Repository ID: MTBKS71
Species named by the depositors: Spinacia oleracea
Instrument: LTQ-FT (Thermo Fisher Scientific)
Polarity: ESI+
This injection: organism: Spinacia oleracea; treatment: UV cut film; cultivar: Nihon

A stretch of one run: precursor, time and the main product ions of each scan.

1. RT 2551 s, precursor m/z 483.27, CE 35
intense: 468.25; 464.74; 428.33; 397.14; 393.92; 311.35; 241.29 | moderate: 474.94; 466.14; 465.45; 460.23; 454.70; 447.12; 437.02; 423.56; 413.34; 409.16; 368.95; 332.21; 307.22; 269.24

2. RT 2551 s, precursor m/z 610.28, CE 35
intense: 448.17; 397.21 | moderate: 577.24; 449.17; 436.15; 398.24; 368.20; 365.29; 236.19; 195.10 | faint: 593.21; 592.21; 591.21; 578.25; 560.11; 437.15; 435.40; 434.26; 413.26; 404.14; 380.29; 369.26; 366.25; 354.15; 353.09; 348.30; 337.29; 336.32; 333.19; 224.28; 196.23; 192.10; 174.20

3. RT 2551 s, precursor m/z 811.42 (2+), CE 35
intense: 1164.45; 737.00; 736.30; 680.45; 679.72; 666.07 | moderate: 1222.50; 1221.44; 1165.48; 1066.47; 1065.37; 793.82; 793.14; 788.46; 787.79; 727.76; 723.49; 722.88; 722.23 | faint: 1358.45; 1223.55; 1166.53; 1067.59; 995.47; 994.40; 780.21; 728.51; 681.36; 671.55; 666.91; 657.59; 538.26; 456.38; 421.29; 407.23; 308.22

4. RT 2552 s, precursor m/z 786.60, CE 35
intense: 522.45; 504.31 | moderate: 645.37; 624.63 | faint: 768.25; 767.39; 753.94; 644.56; 613.56; 577.68; 511.48; 498.24; 449.80; 351.08

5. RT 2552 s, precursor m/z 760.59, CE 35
intense: 524.29; 506.38; 476.30 | moderate: 647.50; 635.42; 619.44; 618.76; 601.51; 577.54; 522.48; 519.02; 504.38; 496.50; 443.19 | faint: 742.38; 552.33; 542.32; 478.05; 350.25; 327.08; 284.00; 277.17

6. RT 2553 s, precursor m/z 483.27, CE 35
intense: 467.03; 465.34; 311.26; 254.93 | moderate: 474.70; 464.01; 447.53; 442.08; 441.04; 437.38; 430.53; 423.22; 405.16; 403.87; 392.83; 389.29; 343.17; 321.49; 306.42; 302.08; 283.25; 240.26; 185.11; 184.18; 159.21 | faint: 451.11; 398.61

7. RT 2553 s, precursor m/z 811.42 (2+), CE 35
intense: 736.56; 680.04 | moderate: 1221.46; 1165.47; 1164.48; 1065.33; 788.11; 737.43; 723.00; 722.29; 680.92; 666.51; 665.88 | faint: 1223.48; 1222.45; 1166.52; 1067.47; 1066.41; 995.40; 994.40; 793.92; 793.05; 788.85; 780.01; 728.34; 727.61; 723.94; 690.96; 670.89; 657.56; 538.11; 533.40; 456.17; 439.35; 421.16; 308.20

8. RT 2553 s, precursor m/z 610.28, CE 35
intense: 448.22; 397.21 | moderate: 578.22; 577.21; 449.20; 436.18; 398.16; 368.14; 365.18; 236.13; 195.15 | faint: 592.27; 591.16; 437.21; 435.11; 434.16; 413.13; 404.18; 380.19; 369.23; 366.29; 349.31; 348.12; 337.30; 336.19; 334.20; 322.31; 242.17; 237.19; 224.16; 204.02; 196.10; 192.17; 174.23

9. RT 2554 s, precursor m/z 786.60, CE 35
intense: 645.23; 603.53; 522.36; 504.30 | moderate: 769.54; 681.09; 614.54; 613.70; 601.69; 521.54; 448.13; 303.22

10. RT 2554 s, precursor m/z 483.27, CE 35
intense: 466.25; 465.63; 451.35; 426.43; 392.98; 384.39; 311.31; 267.38; 219.18; 184.11 | moderate: 447.43; 425.47; 381.14; 345.97; 333.33; 307.15; 241.23; 238.92; 227.22; 184.93

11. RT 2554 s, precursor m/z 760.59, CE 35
intense: 618.39; 575.59; 524.38; 478.35; 476.44 | moderate: 743.54; 742.34; 715.30; 619.61; 580.32; 577.41; 566.42; 519.48; 507.70; 506.18; 504.39; 496.47; 494.17; 414.96; 339.02; 332.24 | faint: 682.38

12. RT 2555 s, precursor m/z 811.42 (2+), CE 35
intense: 736.53; 680.04 | moderate: 1222.44; 1221.47; 1165.43; 1164.42; 1065.36; 788.51; 787.80; 737.32; 722.67; 680.85; 666.09 | faint: 1223.49; 1166.55; 1136.50; 1066.40; 995.44; 994.41; 793.95; 793.03; 780.42; 738.01; 728.36; 727.62; 723.42; 714.61; 681.48; 671.14; 666.87; 657.76; 538.32; 456.26; 439.05; 421.14; 308.19
